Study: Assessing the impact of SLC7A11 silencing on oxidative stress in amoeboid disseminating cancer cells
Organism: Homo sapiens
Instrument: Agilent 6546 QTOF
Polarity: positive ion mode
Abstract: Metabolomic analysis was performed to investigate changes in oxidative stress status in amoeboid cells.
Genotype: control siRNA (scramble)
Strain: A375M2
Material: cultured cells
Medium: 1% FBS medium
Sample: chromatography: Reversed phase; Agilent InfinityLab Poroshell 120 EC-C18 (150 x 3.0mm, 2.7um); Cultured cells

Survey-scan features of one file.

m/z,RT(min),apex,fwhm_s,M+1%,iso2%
1278.295,12.60,1.9e4,14,-,-
1136.374,12.60,1.8e4,14,-,-
929.671,12.60,1.4e4,13,-,-
1024.532,12.60,1.1e4,17,-,-
1135.596,12.60,1.1e4,17,280,-
1460.617,12.60,1.1e4,11,-,-
198.220,12.60,1.1e4,4,-,-
1299.913,12.60,1.1e4,21,-,-
1299.661,12.60,1.0e4,15,102,-
1022.134,12.60,1.0e4,11,60,-
1299.926,12.60,9.7e3,11,-,-
305.111,12.60,8.8e3,4,-,-
929.398,12.60,8.7e3,24,-,-
931.492,12.60,8.2e3,6,-,-
1140.810,12.60,7.9e3,12,-,-
1040.227,12.60,7.7e3,11,-,-
1140.714,12.60,7.0e3,8,-,-
1140.151,12.60,6.8e3,11,90,-
1159.699,12.60,6.8e3,13,-,-
1280.291,12.60,6.7e3,19,143,-
852.452,12.60,6.6e3,10,-,-
1283.031,12.60,6.5e3,8,-,-
1304.403,12.60,6.4e3,9,101,-
1157.923,12.60,6.4e3,18,-,-
1304.776,12.60,6.4e3,6,90,-
1043.828,12.60,6.4e3,8,-,-
1027.131,12.60,6.2e3,9,-,-
1282.783,12.60,6.1e3,17,142,-
932.943,12.60,6.0e3,8,-,-
1026.534,12.60,5.6e3,16,138,-
1039.831,12.60,5.5e3,13,-,-
1136.188,12.60,5.1e3,10,145,-
1042.230,12.60,5.0e3,33,-,-
1277.669,12.61,2.4e4,13,93,-
1135.705,12.61,2.1e4,13,180,-
1022.337,12.61,2.1e4,11,66,-
929.763,12.61,2.0e4,7,-,-
1277.540,12.61,1.9e4,12,149,-
1022.236,12.61,1.7e4,12,127,-
1024.631,12.61,1.6e4,18,-,-
1138.150,12.61,1.4e4,11,128,-
929.490,12.61,1.4e4,13,-,-
931.761,12.61,1.4e4,9,-,-
929.853,12.61,1.4e4,11,-,-
1024.837,12.61,1.4e4,16,-,-
1138.258,12.61,1.3e4,6,105,-
1460.476,12.61,1.3e4,11,-,-
1280.541,12.61,1.3e4,10,-,-
1277.423,12.61,1.3e4,12,222,-
1024.541,12.61,1.2e4,15,-,-
1022.938,12.61,1.1e4,11,-,-
1155.481,12.61,1.1e4,17,-,-
1278.312,12.61,1.1e4,7,-,-
350.168,12.61,1.0e4,11,-,-
1299.784,12.61,9.7e3,17,80,-
1136.594,12.61,9.7e3,12,-,-
929.943,12.61,9.2e3,12,-,-
1280.672,12.61,8.7e3,19,-,-
1283.416,12.61,8.5e3,9,-,-
1282.660,12.61,8.2e3,13,92,-
1280.661,12.61,8.2e3,14,-,-
1459.902,12.61,8.2e3,12,88,-
1155.810,12.61,8.0e3,24,-,-
1026.927,12.61,7.7e3,12,-,-
1278.447,12.61,7.6e3,9,-,-
1140.029,12.61,7.5e3,13,104,-
583.822,12.61,7.3e3,4,-,-
1158.140,12.61,7.2e3,7,-,-
1280.554,12.61,7.2e3,16,-,-
1140.597,12.61,7.1e3,28,119,-
1278.539,12.61,7.1e3,28,-,-
569.310,12.61,6.8e3,12,-,-
1299.537,12.61,6.7e3,8,178,-
1155.921,12.61,6.7e3,16,-,-
1485.468,12.61,6.7e3,8,-,-
1022.033,12.61,6.4e3,7,-,-
1026.334,12.61,6.1e3,9,113,-
1158.038,12.61,6.1e3,8,-,-
1162.353,12.61,5.9e3,6,-,-
933.304,12.61,5.7e3,9,-,-
1159.580,12.61,5.6e3,12,131,-
1302.787,12.61,5.6e3,21,-,-
929.580,12.63,1.5e4,14,-,-
1022.757,12.63,1.3e4,7,-,-
1138.701,12.63,1.3e4,14,-,-
1024.436,12.63,1.2e4,12,124,-
1278.411,12.63,1.2e4,9,-,-
1460.332,12.63,1.2e4,16,-,-
931.678,12.63,1.0e4,10,-,-
1138.497,12.63,1.0e4,6,-,-
1155.370,12.63,9.9e3,19,112,-
1140.586,12.63,8.5e3,9,-,-
1280.421,12.63,8.0e3,18,83,-
1277.414,12.63,7.8e3,34,-,-
1283.161,12.63,7.6e3,23,94,-
852.201,12.63,7.4e3,13,-,-
1022.144,12.63,7.1e3,20,86,-
1485.330,12.63,7.1e3,15,-,-
930.033,12.63,7.1e3,13,-,-
1305.158,12.63,6.6e3,9,-,-
1040.238,12.63,6.6e3,17,-,-
591.325,12.63,6.5e3,6,-,-
1302.904,12.63,6.4e3,6,-,-
931.398,12.63,6.4e3,12,-,-
1143.256,12.63,6.1e3,20,-,-
1159.805,12.63,6.0e3,21,116,-
1302.413,12.63,5.6e3,17,114,-
1282.409,12.63,5.6e3,10,-,-
1463.323,12.63,5.4e3,9,-,-
1140.490,12.63,5.4e3,8,138,-
1302.775,12.63,5.3e3,10,-,-
1463.339,12.63,5.2e3,7,-,-
1155.591,12.65,1.1e4,16,-,-
605.835,12.65,9.9e3,4,-,-
931.578,12.65,9.9e3,9,-,-
1459.917,12.65,8.3e3,8,87,-
1040.033,12.65,8.3e3,11,-,-
1280.409,12.65,7.7e3,16,86,-
598.497,12.65,7.6e3,4,97,-
1026.438,12.65,7.6e3,11,-,-
1023.031,12.65,7.4e3,9,-,-
1025.142,12.65,7.4e3,14,-,-
1460.761,12.65,7.0e3,15,-,-
1158.145,12.65,6.8e3,13,-,-
1302.669,12.65,6.0e3,10,-,-
1304.416,12.65,5.7e3,8,99,-
1040.340,12.65,5.7e3,20,-,-
947.668,12.65,5.7e3,6,-,-
1140.369,12.65,5.7e3,30,-,-
1304.525,12.65,5.6e3,8,108,-
1463.613,12.65,5.6e3,10,-,-
1304.788,12.65,5.4e3,15,-,-
1022.833,12.66,1.6e4,4,-,-
1135.834,12.66,1.5e4,10,-,-
627.845,12.66,1.3e4,4,-,-
1277.557,12.66,1.2e4,11,63,-
635.352,12.66,1.1e4,5,-,-
1138.259,12.66,1.1e4,17,131,-
613.337,12.66,9.2e3,9,-,-
1025.034,12.66,9.1e3,11,-,-
620.508,12.66,8.9e3,4,-,-
1024.751,12.66,7.9e3,13,-,-
628.011,12.66,7.4e3,4,-,-
1300.295,12.66,7.1e3,16,-,-
1282.537,12.66,7.0e3,13,97,-
1155.358,12.66,6.8e3,17,170,-
1026.626,12.66,6.5e3,14,-,-
1157.701,12.66,6.5e3,8,114,-
1138.035,12.66,6.4e3,10,204,-
1485.618,12.66,6.3e3,14,-,-
1140.141,12.66,6.1e3,21,105,-
1302.656,12.66,6.1e3,14,-,-
931.940,12.66,6.0e3,9,-,-
1039.937,12.66,5.7e3,15,-,-
1302.527,12.66,5.6e3,9,121,-
1026.643,12.66,5.4e3,12,-,-
1299.554,12.66,4.9e3,7,-,-
1460.187,12.68,1.1e4,13,-,-
1460.202,12.68,8.8e3,15,-,-
1040.132,12.68,8.5e3,14,-,-
1460.063,12.68,7.8e3,8,-,-
642.523,12.68,7.6e3,4,124,-
929.301,12.68,7.1e3,11,-,-
1158.255,12.68,7.0e3,18,-,-
1140.252,12.68,6.9e3,9,-,-
650.026,12.68,6.8e3,4,-,-
1281.046,12.68,6.8e3,18,-,-
1160.365,12.68,5.6e3,4,-,-
1040.139,12.68,4.9e3,9,-,-
572.885,12.70,1.2e4,5,-,-
560.451,12.70,8.8e3,4,-,-
657.363,12.70,8.7e3,9,-,-
579.176,12.70,8.4e3,5,-,-
1138.805,12.70,7.7e3,11,-,-
547.873,12.70,7.5e3,5,-,-
649.859,12.70,7.2e3,7,151,-
1283.282,12.70,6.7e3,17,-,-
566.882,12.70,6.5e3,4,-,-
1140.698,12.70,6.3e3,12,-,-
1138.932,12.70,5.9e3,12,-,-
1282.417,12.70,5.4e3,6,134,-
1485.181,12.70,5.3e3,12,-,-
136.930,12.70,5.1e3,6,-,-
579.319,12.71,1.4e4,4,-,-
1024.736,12.71,9.0e3,18,-,-
671.873,12.71,8.9e3,5,-,-
672.037,12.71,8.6e3,4,-,-
585.465,12.71,8.5e3,5,-,-
578.610,12.71,8.1e3,4,-,-
664.533,12.71,8.1e3,4,-,-
664.702,12.71,7.9e3,6,-,-
931.479,12.71,6.0e3,11,-,-
591.897,12.73,1.2e4,4,-,-
585.609,12.73,1.0e4,4,-,-
701.387,12.73,9.7e3,4,-,-
1138.484,12.73,7.5e3,17,-,-
584.756,12.73,7.2e3,4,-,-
585.751,12.73,7.2e3,4,-,-
598.330,12.73,7.1e3,9,-,-
1460.311,12.73,7.0e3,8,-,-
598.188,12.73,6.7e3,6,-,-
1283.545,12.73,5.2e3,15,-,-
1322.041,12.73,5.2e3,9,-,-
632.784,12.73,4.9e3,58,-,-
604.475,12.75,1.3e4,4,-,-
610.765,12.75,8.4e3,5,-,-
604.333,12.75,8.3e3,4,-,-
592.041,12.75,6.9e3,6,-,-
1140.927,12.75,6.2e3,14,-,-
1155.493,12.75,6.0e3,21,-,-
604.760,12.75,5.7e3,4,-,-
1293.422,12.75,5.4e3,15,-,-
626.767,12.75,5.3e3,28,-,-
118.927,12.75,4.9e3,113,-,-
931.489,12.76,6.1e3,6,-,-
610.057,12.76,6.0e3,4,-,-
1138.604,12.76,6.0e3,12,-,-
610.623,12.76,6.0e3,4,-,-
1460.201,12.76,5.6e3,24,-,-
414.836,12.76,5.1e3,4,-,-
1299.538,12.76,5.0e3,10,-,-
1022.539,12.78,1.3e4,16,-,-
1022.840,12.78,1.1e4,9,-,-
929.671,12.78,8.6e3,9,-,-
1025.042,12.78,6.2e3,9,-,-
273.165,12.80,1.3e4,6,-,-
931.586,12.80,5.4e3,5,-,-
1300.024,12.81,5.8e3,15,-,-
1135.823,12.83,1.3e4,9,-,-
1135.941,12.83,8.9e3,7,116,-
1136.496,12.83,6.8e3,5,-,-
1155.931,12.83,5.4e3,11,-,-
1155.823,12.83,5.4e3,5,-,-
1293.547,12.85,5.5e3,11,-,-
1186.675,12.85,5.2e3,8,-,-
929.771,12.86,8.8e3,8,-,-
1188.663,12.86,7.2e3,5,-,-
126.054,12.86,5.9e3,71,-,-
1190.757,12.86,5.7e3,5,86,-
325.113,12.88,1.5e4,7,-,-
519.274,12.88,6.1e3,4,-,-
1278.426,12.88,5.8e3,28,-,-
610.801,12.88,5.1e3,26,-,-
214.926,12.90,1.0e4,8,-,-
450.807,12.90,7.0e3,129,-,-
1460.482,12.90,6.0e3,21,-,-
929.499,12.90,5.0e3,12,-,-
351.096,12.93,2.4e4,5,-,-
1277.935,12.93,6.9e3,20,-,-
1022.839,12.93,6.0e3,15,-,-
1277.560,12.93,5.1e3,5,-,-
328.161,12.96,2.1e4,6,29,-
306.179,12.96,1.8e4,5,-,-
257.124,12.96,1.3e4,5,-,-
1136.165,12.96,7.1e3,10,-,-
235.142,12.96,5.4e3,5,-,-
280.134,12.98,7.3e3,4,-,-
1293.928,12.98,5.0e3,13,-,-
296.158,13.00,1.1e4,5,-,-
318.140,13.00,9.0e3,5,-,-
283.113,13.00,7.7e3,15,-,-
385.144,13.01,2.2e4,6,-,-
1222.761,13.01,6.1e3,6,-,-
929.677,13.01,5.5e3,13,-,-
1221.890,13.01,5.4e3,7,58,-
1222.484,13.03,8.8e3,11,-,-
1135.918,13.03,7.8e3,5,-,-
1222.626,13.03,6.9e3,7,-,-
1022.543,13.03,6.8e3,19,-,-
369.309,13.03,6.6e3,4,-,-
136.930,13.03,5.8e3,88,-,-
278.904,13.03,5.2e3,47,-,-
1222.328,13.05,1.1e4,6,-,-
1069.544,13.05,8.8e3,7,-,-
1222.188,13.05,8.7e3,8,-,-
1222.044,13.05,7.9e3,8,-,-
1221.905,13.05,6.7e3,6,47,-
285.324,13.06,1.3e4,6,-,-
1222.469,13.06,7.9e3,11,-,-
1069.669,13.06,7.5e3,9,-,-
1069.791,13.06,6.7e3,8,-,-
239.965,13.06,6.4e3,141,-,-
1069.422,13.06,6.3e3,5,85,-
1069.530,13.06,5.7e3,6,69,-
219.172,13.06,5.4e3,4,-,-
1022.651,13.06,5.1e3,8,-,-
218.909,13.08,5.5e3,49,-,-
581.168,13.08,5.3e3,5,-,-
1278.171,13.10,6.8e3,18,-,-
252.155,13.11,7.6e3,4,-,-
922.010,13.11,6.6e3,10,-,-
287.303,13.20,1.6e4,6,-,-
356.361,13.20,1.5e4,8,-,-
403.227,13.20,7.8e3,5,-,-
174.057,13.20,7.3e3,5,-,-
523.176,13.20,6.4e3,8,-,-
117.930,13.20,6.0e3,47,-,-
1022.642,13.21,6.4e3,17,-,-
147.079,13.23,1.5e4,4,-,-
447.252,13.26,6.0e3,6,-,-
346.256,13.30,1.3e4,5,-,-
1135.938,13.30,7.7e3,11,-,-
473.215,13.30,6.0e3,4,-,-
295.149,13.31,5.4e3,36,-,-
313.197,13.33,1.2e4,6,-,-
521.326,13.38,5.0e3,20,-,-
118.946,13.38,4.9e3,64,-,-
1278.048,13.40,5.5e3,42,-,-
301.114,13.41,1.1e4,5,-,-
192.100,13.41,6.3e3,5,-,-
387.149,13.43,6.6e3,5,-,-
432.254,13.43,6.3e3,10,-,-
372.150,13.45,1.0e4,9,-,-
326.867,13.45,7.8e3,244,-,-
221.188,13.46,1.0e4,9,-,-
524.244,13.46,9.2e3,5,-,-
246.241,13.46,7.9e3,4,-,-
331.212,13.46,6.9e3,7,-,-
353.314,13.48,1.8e4,5,-,-
353.348,13.48,6.8e3,24,-,-
401.211,13.50,6.1e3,9,-,-
338.155,13.51,1.4e4,5,-,-
218.888,13.51,8.4e3,195,-,-
403.226,13.51,5.5e3,19,-,-
117.930,13.53,5.7e3,66,-,-
269.293,13.53,4.9e3,5,-,-
240.267,13.55,2.4e4,6,-,-
309.285,13.55,1.1e4,5,-,-
418.874,13.55,5.2e3,33,-,-
226.251,13.56,2.5e4,5,-,-
340.318,13.56,9.1e3,8,-,-
296.293,13.58,9.9e3,8,-,-
339.334,13.58,8.4e3,10,-,-
290.115,13.58,5.9e3,5,-,-
379.327,13.60,1.9e4,8,29,-
214.926,13.61,1.0e4,10,-,-
306.179,13.63,2.2e4,6,21,-
190.085,13.63,2.1e4,6,-,-
633.332,13.63,1.9e4,4,44,-
344.134,13.63,1.8e4,6,-,-
315.175,13.65,1.1e4,10,-,-
524.244,13.66,7.0e3,4,-,-
462.840,13.66,5.8e3,215,-,-
389.093,13.66,5.3e3,7,-,-
140.949,13.68,5.8e3,94,-,-
301.319,13.70,2.1e4,8,24,-
160.041,13.70,9.9e3,5,-,-
176.069,13.70,7.0e3,5,-,-
363.130,13.70,6.8e3,4,-,-
196.916,13.71,7.4e3,16,-,-
485.166,13.73,6.9e3,5,-,-
375.167,13.75,7.3e3,5,-,-
343.329,13.75,5.7e3,6,-,-
461.268,13.76,7.5e3,21,-,-
475.324,13.76,6.9e3,13,-,-
922.003,13.78,5.1e3,73,-,-
303.154,13.78,4.9e3,10,-,-
320.850,13.80,5.9e3,164,-,-
398.129,13.81,1.1e4,6,-,-
483.423,13.81,6.3e3,10,-,-
285.324,13.83,1.1e4,8,-,-
311.267,13.85,7.6e3,5,-,-
282.891,13.85,6.7e3,202,-,-
503.278,13.86,6.1e3,11,-,-
254.113,13.90,6.6e3,5,-,-
610.803,13.90,4.9e3,73,-,-
192.173,13.91,5.7e3,8,-,-
547.305,13.91,4.9e3,8,-,-
226.179,13.95,8.4e3,5,-,-
198.184,13.95,6.7e3,4,-,-
484.822,13.98,5.0e3,51,-,-
1208.736,14.01,9.3e3,7,-,-
1208.447,14.01,6.9e3,5,-,-
1208.867,14.01,6.8e3,7,-,-
440.858,14.01,5.8e3,116,-,-
1211.871,14.01,5.4e3,9,-,-
1208.304,14.01,5.4e3,8,75,-
1208.881,14.03,7.5e3,6,-,-
1209.034,14.03,6.5e3,4,-,-
1409.688,14.03,6.2e3,8,-,-
1209.016,14.03,6.1e3,6,-,-
221.188,14.03,5.7e3,24,-,-
1208.602,14.03,5.4e3,9,-,-
418.876,14.03,5.4e3,139,-,-
424.109,14.05,1.5e4,6,24,-
1208.587,14.05,8.4e3,7,-,-
471.178,14.06,5.4e3,4,-,-
579.367,14.06,5.0e3,10,-,-
304.298,14.11,1.4e4,13,29,-
478.806,14.11,5.3e3,142,-,-
420.207,14.13,1.3e4,6,35,-
341.155,14.13,6.9e3,14,-,-
186.220,14.16,1.7e4,6,-,-
126.935,14.16,5.1e3,49,-,-
214.926,14.20,9.9e3,37,-,-
196.916,14.20,6.3e3,31,-,-
263.124,14.21,1.5e4,6,-,-
355.329,14.25,6.1e3,6,-,-
402.187,14.25,5.5e3,5,-,-
301.197,14.26,7.3e3,7,-,-
